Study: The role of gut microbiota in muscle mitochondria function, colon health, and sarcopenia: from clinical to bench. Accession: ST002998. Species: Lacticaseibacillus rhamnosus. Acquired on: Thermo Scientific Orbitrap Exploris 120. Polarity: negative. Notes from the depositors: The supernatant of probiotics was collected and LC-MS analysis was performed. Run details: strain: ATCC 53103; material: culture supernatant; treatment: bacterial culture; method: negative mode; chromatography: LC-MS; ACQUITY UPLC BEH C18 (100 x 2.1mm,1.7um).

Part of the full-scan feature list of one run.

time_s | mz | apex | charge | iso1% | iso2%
240 | 745.3 | 6.0e4 | - | - | -
240 | 123.1 | 3.6e4 | - | - | -
240 | 924.4 | 3.3e4 | - | - | -
241 | 542.8 | 8.8e5 | 1 | 21 | -
241 | 489.2 | 8.5e5 | 1 | 23 | -
241 | 418.2 | 8.1e5 | 1 | 19 | -
241 | 766.3 | 6.0e5 | 1 | 36 | -
241 | 543.3 | 5.3e5 | - | - | -
241 | 270.1 | 3.9e5 | 1 | 11 | -
241 | 499.2 | 3.5e5 | - | - | -
241 | 472.2 | 2.8e5 | - | - | -
241 | 556.2 | 2.6e5 | - | - | -
241 | 211.0 | 2.5e5 | - | - | -
241 | 362.1 | 2.0e5 | - | - | -
241 | 477.2 | 1.7e5 | - | - | -
241 | 395.2 | 1.7e5 | - | - | -
241 | 933.4 | 1.7e5 | 1 | 44 | -
241 | 459.1 | 1.6e5 | - | - | -
241 | 450.2 | 1.6e5 | - | - | -
241 | 521.2 | 1.5e5 | - | - | -
241 | 825.4 | 1.4e5 | 1 | 58 | -
241 | 269.1 | 1.2e5 | - | - | -
241 | 647.0 | 7.9e4 | - | - | -
241 | 484.2 | 7.4e4 | - | - | -
241 | 585.3 | 6.7e4 | - | - | -
241 | 327.2 | 6.1e4 | - | - | -
241 | 620.3 | 5.8e4 | - | - | -
241 | 780.3 | 5.7e4 | - | - | -
241 | 531.7 | 5.0e4 | - | - | -
242 | 387.2 | 1.0e6 | - | - | -
242 | 529.2 | 8.9e5 | 1 | 30 | -
242 | 886.9 | 8.7e5 | 1 | 39 | -
242 | 887.4 | 8.2e5 | 1 | 27 | -
242 | 374.2 | 6.8e5 | - | - | -
242 | 258.0 | 5.8e5 | - | - | -
242 | 445.2 | 5.6e5 | - | - | -
242 | 316.1 | 5.4e5 | - | - | -
242 | 391.1 | 5.1e5 | - | - | -
242 | 586.3 | 3.5e5 | - | - | -
242 | 610.3 | 3.5e5 | 1 | 27 | -
242 | 448.7 | 3.3e5 | - | - | -
242 | 417.2 | 2.9e5 | - | - | -
242 | 394.2 | 2.4e5 | - | - | -
242 | 427.1 | 2.4e5 | - | - | -
242 | 331.1 | 2.3e5 | - | - | -
242 | 804.4 | 2.3e5 | 1 | 38 | 21
242 | 402.2 | 2.1e5 | - | - | -
242 | 349.2 | 2.1e5 | - | - | -
242 | 440.1 | 2.1e5 | - | - | -
242 | 898.4 | 1.9e5 | 1 | 51 | -
242 | 434.2 | 1.7e5 | - | - | -
242 | 426.7 | 1.7e5 | 1 | 34 | -
242 | 365.1 | 1.5e5 | - | - | -
242 | 789.4 | 1.5e5 | - | - | -
242 | 339.0 | 1.4e5 | - | - | -
242 | 1086.5 | 1.3e5 | 1 | 45 | -
242 | 710.8 | 1.2e5 | - | - | -
242 | 519.2 | 1.1e5 | - | - | -
242 | 479.7 | 1.0e5 | - | - | -
242 | 734.4 | 9.4e4 | - | - | -
242 | 922.4 | 7.7e4 | - | - | -
242 | 724.3 | 6.6e4 | - | - | -
242 | 917.4 | 4.2e4 | - | - | -
242 | 641.1 | 3.8e4 | - | - | -
242 | 960.4 | 3.6e4 | - | - | -
242 | 713.8 | 1.1e6 | 1 | 32 | -
242 | 626.3 | 5.6e5 | - | - | -
242 | 244.1 | 4.8e5 | 1 | 27 | -
242 | 202.0 | 3.9e5 | - | - | -
242 | 790.4 | 2.1e5 | 1 | 20 | -
242 | 431.2 | 2.1e5 | - | - | -
242 | 729.9 | 1.8e5 | - | - | -
242 | 721.8 | 1.8e5 | - | - | -
242 | 697.3 | 1.7e5 | - | - | -
242 | 273.1 | 1.7e5 | - | - | -
242 | 721.3 | 1.7e5 | - | - | -
242 | 759.4 | 1.6e5 | - | - | -
242 | 580.8 | 1.5e5 | - | - | -
242 | 759.9 | 1.3e5 | - | - | -
242 | 554.3 | 1.3e5 | - | - | -
242 | 279.1 | 1.3e5 | - | - | -
242 | 546.2 | 1.1e5 | - | - | -
242 | 789.9 | 1.1e5 | - | - | -
242 | 697.8 | 1.1e5 | - | - | -
242 | 471.2 | 9.1e4 | - | - | -
242 | 564.2 | 8.1e4 | - | - | -
242 | 528.2 | 7.8e4 | - | - | -
242 | 356.1 | 7.0e4 | - | - | -
242 | 746.3 | 6.9e4 | - | - | -
242 | 691.3 | 6.2e4 | - | - | -
242 | 916.9 | 5.4e4 | - | - | -
243 | 315.1 | 1.1e6 | - | - | -
243 | 257.1 | 1.1e6 | - | - | -
243 | 754.3 | 8.6e5 | 1 | 37 | 11
243 | 649.8 | 7.9e5 | - | - | -
243 | 714.3 | 7.0e5 | 1 | 21 | -
243 | 300.1 | 5.7e5 | - | - | -
243 | 444.2 | 5.2e5 | - | - | -
243 | 219.1 | 4.3e5 | - | - | -
243 | 352.1 | 3.9e5 | - | - | -
243 | 904.4 | 3.6e5 | 1 | 47 | -
243 | 774.3 | 3.1e5 | 1 | 51 | -
243 | 852.4 | 2.7e5 | 1 | 52 | -
243 | 708.3 | 2.1e5 | - | - | -
243 | 707.8 | 2.0e5 | - | - | -
243 | 730.4 | 1.6e5 | - | - | -
243 | 359.1 | 1.5e5 | - | - | -
243 | 503.1 | 1.4e5 | - | - | -
243 | 369.0 | 1.2e5 | - | - | -
243 | 269.2 | 8.8e4 | - | - | -
243 | 649.3 | 8.3e4 | - | - | -
243 | 297.2 | 7.6e4 | - | - | -
243 | 882.9 | 6.6e4 | - | - | -
243 | 822.4 | 6.2e4 | - | - | -
243 | 578.2 | 5.9e4 | - | - | -
243 | 211.1 | 5.4e4 | - | - | -
243 | 399.7 | 5.1e4 | - | - | -
243 | 508.7 | 5.0e4 | - | - | -
243 | 874.4 | 4.7e4 | - | - | -
243 | 469.2 | 4.5e4 | - | - | -
243 | 455.1 | 4.2e4 | - | - | -
244 | 357.1 | 7.2e5 | - | - | -
244 | 428.2 | 7.1e5 | - | - | -
244 | 242.1 | 6.1e5 | - | - | -
244 | 416.1 | 5.5e5 | - | - | -
244 | 286.1 | 5.3e5 | - | - | -
244 | 229.1 | 5.2e5 | - | - | -
244 | 171.0 | 4.8e5 | - | - | -
244 | 728.3 | 3.9e5 | 1 | 35 | -
244 | 186.0 | 3.2e5 | - | - | -
244 | 559.2 | 3.1e5 | - | - | -
244 | 399.0 | 3.0e5 | - | - | -
244 | 360.1 | 2.5e5 | - | - | -
244 | 303.1 | 2.0e5 | - | - | -
244 | 1147.5 | 1.9e5 | 1 | 68 | -
244 | 215.1 | 1.9e5 | - | - | -
244 | 906.4 | 1.7e5 | 1 | 49 | -
244 | 811.4 | 1.5e5 | - | - | -
244 | 812.4 | 1.3e5 | - | - | -
244 | 306.1 | 1.2e5 | - | - | -
244 | 579.2 | 1.2e5 | - | - | -
244 | 607.2 | 1.2e5 | - | - | -
244 | 405.7 | 1.1e5 | - | - | -
244 | 619.3 | 9.5e4 | - | - | -
244 | 412.2 | 8.8e4 | - | - | -
244 | 739.8 | 8.4e4 | - | - | -
244 | 363.7 | 8.3e4 | - | - | -
244 | 480.2 | 6.7e4 | - | - | -
244 | 525.2 | 6.3e4 | - | - | -
244 | 127.1 | 6.1e4 | - | - | -
244 | 576.2 | 4.8e4 | - | - | -
244 | 498.2 | 4.8e4 | - | - | -
244 | 137.0 | 3.6e4 | - | - | -
244 | 517.2 | 3.1e4 | - | - | -
244 | 643.2 | 1.0e6 | 1 | 30 | 11
244 | 388.2 | 6.3e5 | - | - | -
244 | 373.1 | 5.5e5 | - | - | -
244 | 255.2 | 5.1e5 | - | - | -
244 | 565.2 | 5.0e5 | - | - | -
244 | 225.1 | 4.4e5 | - | - | -
244 | 835.4 | 4.2e5 | 1 | 36 | -
244 | 377.1 | 3.5e5 | - | - | -
244 | 461.2 | 3.5e5 | - | - | -
244 | 284.1 | 3.4e5 | - | - | -
244 | 781.4 | 3.0e5 | 1 | 32 | -
244 | 738.4 | 2.5e5 | - | - | -
244 | 565.7 | 2.5e5 | - | - | -
244 | 449.2 | 2.5e5 | - | - | -
244 | 753.3 | 2.3e5 | - | - | -
244 | 413.1 | 2.3e5 | - | - | -
244 | 632.3 | 2.3e5 | 1 | 38 | -
244 | 330.1 | 2.2e5 | - | - | -
244 | 404.2 | 2.1e5 | - | - | -
244 | 488.2 | 2.0e5 | - | - | -
244 | 353.1 | 2.0e5 | - | - | -
244 | 669.3 | 1.9e5 | - | - | -
244 | 470.2 | 1.8e5 | - | - | -
244 | 679.3 | 1.5e5 | - | - | -
244 | 671.3 | 1.3e5 | - | - | -
244 | 184.1 | 1.3e5 | - | - | -
244 | 481.2 | 1.2e5 | - | - | -
244 | 863.4 | 7.6e4 | - | - | -
244 | 223.1 | 7.6e4 | - | - | -
244 | 474.2 | 7.2e4 | - | - | -
244 | 645.8 | 7.1e4 | - | - | -
244 | 399.2 | 6.8e4 | - | - | -
244 | 605.3 | 6.6e4 | - | - | -
244 | 547.3 | 6.4e4 | - | - | -
244 | 511.2 | 5.2e4 | - | - | -
244 | 703.3 | 5.2e4 | - | - | -
244 | 815.4 | 3.9e4 | - | - | -
245 | 347.1 | 1.5e6 | 1 | 14 | -
245 | 414.1 | 6.2e5 | - | - | -
245 | 379.1 | 4.9e5 | - | - | -
245 | 188.0 | 4.2e5 | - | - | -
245 | 602.2 | 3.3e5 | 1 | 24 | -
245 | 670.8 | 2.5e5 | - | - | -
245 | 526.3 | 2.5e5 | - | - | -
245 | 332.1 | 1.7e5 | - | - | -
245 | 329.1 | 1.6e5 | - | - | -
245 | 863.9 | 6.5e4 | - | - | -
245 | 153.1 | 3.5e4 | - | - | -
246 | 246.1 | 8.1e5 | - | - | -
246 | 676.3 | 5.9e5 | 1 | 37 | 10
246 | 630.3 | 3.5e5 | - | - | -
246 | 651.3 | 3.0e5 | - | - | -
246 | 421.0 | 2.9e5 | - | - | -
246 | 420.7 | 2.4e5 | - | - | -
246 | 313.1 | 2.2e5 | - | - | -
246 | 421.2 | 1.6e5 | - | - | -
246 | 314.6 | 1.5e5 | - | - | -
246 | 920.4 | 1.5e5 | 1 | 58 | -
246 | 514.1 | 1.3e5 | - | - | -
246 | 251.1 | 9.4e4 | - | - | -
246 | 762.3 | 8.2e4 | - | - | -
246 | 816.4 | 6.5e4 | - | - | -
246 | 337.0 | 6.1e4 | - | - | -
246 | 92.0 | 5.7e4 | - | - | -
246 | 749.3 | 5.7e4 | - | - | -
246 | 751.3 | 5.1e4 | - | - | -
246 | 216.9 | 1.1e6 | - | - | -
246 | 174.9 | 9.4e5 | - | - | -
246 | 796.3 | 2.4e5 | 1 | 48 | -
246 | 501.2 | 2.3e5 | - | - | -
246 | 256.2 | 1.9e5 | - | - | -
246 | 716.4 | 1.4e5 | - | - | -
246 | 653.3 | 1.1e5 | - | - | -
246 | 842.4 | 9.6e4 | - | - | -
246 | 553.2 | 7.0e4 | - | - | -
247 | 189.1 | 1.2e6 | - | - | -
247 | 800.3 | 2.6e5 | 1 | 41 | -
247 | 771.8 | 2.3e5 | 1 | 57 | -
247 | 462.2 | 2.2e5 | - | - | -
247 | 515.2 | 1.9e5 | 1 | 28 | -
247 | 772.3 | 1.9e5 | 1 | 44 | -
247 | 715.9 | 1.8e5 | - | - | -
247 | 252.9 | 1.7e5 | - | - | -
247 | 654.2 | 1.4e5 | - | - | -
247 | 410.1 | 1.2e5 | - | - | -
247 | 894.3 | 1.0e5 | - | - | -
247 | 731.8 | 8.1e4 | - | - | -
247 | 762.9 | 6.8e4 | - | - | -
247 | 686.3 | 6.2e4 | - | - | -
247 | 626.8 | 5.7e4 | - | - | -
247 | 815.9 | 4.5e4 | - | - | -
248 | 556.2 | 7.3e5 | 1 | 25 | -
248 | 722.4 | 4.1e5 | 1 | 30 | -
248 | 598.3 | 4.1e5 | 1 | 26 | -
248 | 256.1 | 4.0e5 | - | - | -
248 | 722.9 | 3.1e5 | - | - | -
248 | 371.2 | 2.5e5 | - | - | -
248 | 762.4 | 2.4e5 | 1 | 45 | -
248 | 670.2 | 1.8e5 | - | - | -
248 | 613.3 | 1.3e5 | - | - | -
248 | 443.1 | 1.1e5 | - | - | -
248 | 830.4 | 1.1e5 | - | - | -
248 | 731.3 | 8.8e4 | - | - | -
248 | 233.0 | 8.4e4 | - | - | -
248 | 967.9 | 8.0e4 | - | - | -
248 | 792.3 | 7.9e4 | - | - | -
248 | 830.9 | 7.7e4 | - | - | -
248 | 968.4 | 7.7e4 | - | - | -
248 | 307.0 | 7.7e4 | - | - | -
248 | 778.9 | 6.2e4 | - | - | -
248 | 282.1 | 3.2e4 | - | - | -
248 | 347.1 | 9.6e5 | - | - | -
248 | 694.3 | 6.9e5 | 1 | 34 | 10
248 | 392.1 | 4.9e5 | 1 | 25 | -
248 | 566.3 | 3.9e5 | - | - | -
248 | 346.1 | 3.0e5 | - | - | -
248 | 207.0 | 2.8e5 | - | - | -
248 | 718.3 | 2.1e5 | 1 | 38 | -
248 | 582.3 | 1.9e5 | 1 | 34 | -
248 | 420.2 | 1.7e5 | - | - | -
248 | 705.8 | 1.6e5 | 1 | 47 | -
248 | 718.8 | 1.4e5 | - | - | -
248 | 706.3 | 1.3e5 | - | - | -
248 | 378.1 | 1.3e5 | - | - | -
248 | 1062.5 | 1.2e5 | - | - | -
248 | 384.2 | 1.2e5 | - | - | -
248 | 456.2 | 1.0e5 | - | - | -
248 | 287.1 | 9.1e4 | - | - | -
248 | 727.3 | 7.4e4 | - | - | -
248 | 420.0 | 7.4e4 | - | - | -
248 | 825.3 | 4.0e4 | - | - | -
249 | 327.1 | 8.4e5 | - | - | -
249 | 444.2 | 7.1e5 | - | - | -
249 | 475.2 | 4.8e5 | 1 | 24 | -
249 | 336.1 | 3.6e5 | - | - | -
249 | 623.8 | 3.5e5 | 1 | 28 | -
249 | 502.2 | 3.3e5 | - | - | -
249 | 426.6 | 3.2e5 | - | - | -
249 | 377.1 | 2.9e5 | - | - | -
249 | 657.3 | 2.7e5 | 1 | 26 | -
249 | 624.3 | 2.3e5 | - | - | -
249 | 438.2 | 2.3e5 | - | - | -
249 | 473.1 | 2.1e5 | - | - | -
249 | 550.2 | 2.0e5 | 1 | 28 | -
249 | 383.1 | 2.0e5 | - | - | -
249 | 331.1 | 1.9e5 | - | - | -
249 | 771.4 | 1.5e5 | - | - | -
249 | 657.8 | 1.5e5 | - | - | -
249 | 441.2 | 1.4e5 | - | - | -
249 | 489.2 | 1.3e5 | - | - | -
249 | 217.1 | 1.1e5 | - | - | -
249 | 314.1 | 9.5e4 | - | - | -
249 | 790.9 | 9.2e4 | - | - | -
249 | 380.1 | 8.3e4 | - | - | -
249 | 867.5 | 7.8e4 | - | - | -
249 | 424.7 | 7.4e4 | - | - | -
249 | 243.0 | 7.4e4 | - | - | -
249 | 761.3 | 7.2e4 | - | - | -
249 | 145.1 | 6.7e4 | - | - | -
249 | 448.2 | 6.5e4 | - | - | -
249 | 647.8 | 6.3e4 | - | - | -
249 | 457.2 | 6.1e4 | - | - | -
249 | 622.3 | 5.9e4 | - | - | -
249 | 634.3 | 4.8e4 | - | - | -
249 | 127.0 | 3.8e4 | - | - | -
250 | 171.0 | 1.1e6 | - | - | -
250 | 352.1 | 9.9e5 | - | - | -
250 | 436.2 | 6.0e5 | 1 | 19 | -
250 | 541.2 | 5.9e5 | - | - | -
250 | 409.1 | 5.6e5 | - | - | -
250 | 374.2 | 4.6e5 | - | - | -
250 | 628.3 | 3.3e5 | - | - | -
250 | 237.0 | 3.2e5 | - | - | -
250 | 176.1 | 3.1e5 | - | - | -
250 | 209.0 | 2.3e5 | - | - | -
250 | 770.9 | 2.3e5 | - | - | -
250 | 710.8 | 2.0e5 | - | - | -
250 | 458.1 | 1.9e5 | - | - | -
250 | 842.9 | 1.7e5 | 1 | 65 | -
250 | 759.8 | 1.4e5 | - | - | -
250 | 843.4 | 1.3e5 | - | - | -
250 | 759.3 | 1.2e5 | - | - | -
250 | 794.8 | 1.1e5 | - | - | -
250 | 605.3 | 9.6e4 | - | - | -
250 | 791.4 | 9.6e4 | - | - | -
250 | 699.3 | 9.3e4 | - | - | -
250 | 507.3 | 9.2e4 | - | - | -
250 | 576.3 | 8.4e4 | - | - | -
250 | 220.1 | 8.0e4 | - | - | -
250 | 297.2 | 7.4e4 | - | - | -
250 | 465.2 | 6.0e4 | - | - | -
250 | 788.4 | 5.3e4 | - | - | -
250 | 464.2 | 4.9e4 | - | - | -
250 | 463.2 | 4.9e4 | - | - | -
250 | 708.3 | 4.7e4 | - | - | -
250 | 267.1 | 3.8e4 | - | - | -
250 | 655.8 | 3.4e4 | - | - | -
250 | 224.1 | 3.0e4 | - | - | -
250 | 419.1 | 7.0e5 | - | - | -
250 | 349.1 | 4.9e5 | - | - | -
250 | 398.2 | 4.2e5 | - | - | -
250 | 370.2 | 3.1e5 | - | - | -
250 | 418.2 | 2.7e5 | - | - | -
250 | 585.2 | 2.4e5 | - | - | -
250 | 799.4 | 2.2e5 | - | - | -
250 | 399.2 | 2.2e5 | - | - | -
250 | 461.2 | 2.1e5 | - | - | -
250 | 652.3 | 1.5e5 | - | - | -
250 | 691.3 | 1.3e5 | - | - | -
250 | 711.3 | 1.2e5 | 1 | 34 | -
250 | 536.2 | 1.1e5 | - | - | -
250 | 532.2 | 1.0e5 | - | - | -
250 | 572.8 | 1.0e5 | - | - | -
250 | 580.2 | 9.8e4 | - | - | -
250 | 473.7 | 8.7e4 | - | - | -
250 | 200.1 | 8.3e4 | - | - | -
250 | 310.1 | 6.5e4 | - | - | -
250 | 764.4 | 3.2e4 | - | - | -
250 | 140.0 | 2.7e4 | - | - | -
251 | 262.1 | 1.4e6 | - | - | -
251 | 182.0 | 7.1e5 | 1 | 8 | -
251 | 244.0 | 6.4e5 | 1 | 10 | -
251 | 333.1 | 6.3e5 | 1 | 14 | -
251 | 395.1 | 6.0e5 | 1 | 13 | -
251 | 345.1 | 5.8e5 | - | - | -
251 | 488.2 | 2.3e5 | - | - | -
251 | 447.2 | 2.2e5 | - | - | -
251 | 539.3 | 2.2e5 | - | - | -
251 | 539.8 | 1.7e5 | - | - | -
251 | 434.1 | 1.5e5 | - | - | -
251 | 505.7 | 1.4e5 | - | - | -
251 | 778.4 | 1.4e5 | 1 | 38 | -
251 | 519.2 | 1.2e5 | - | - | -
251 | 565.8 | 1.1e5 | - | - | -
251 | 528.2 | 1.1e5 | - | - | -
251 | 652.8 | 1.1e5 | - | - | -
251 | 644.8 | 1.1e5 | - | - | -
251 | 506.2 | 9.0e4 | - | - | -
251 | 703.8 | 8.3e4 | - | - | -
251 | 1160.6 | 8.1e4 | - | - | -
251 | 138.0 | 7.7e4 | - | - | -
251 | 596.3 | 7.1e4 | - | - | -
251 | 682.3 | 5.6e4 | - | - | -
251 | 469.4 | 5.3e4 | - | - | -
251 | 672.3 | 5.1e4 | - | - | -
251 | 625.3 | 4.7e4 | - | - | -
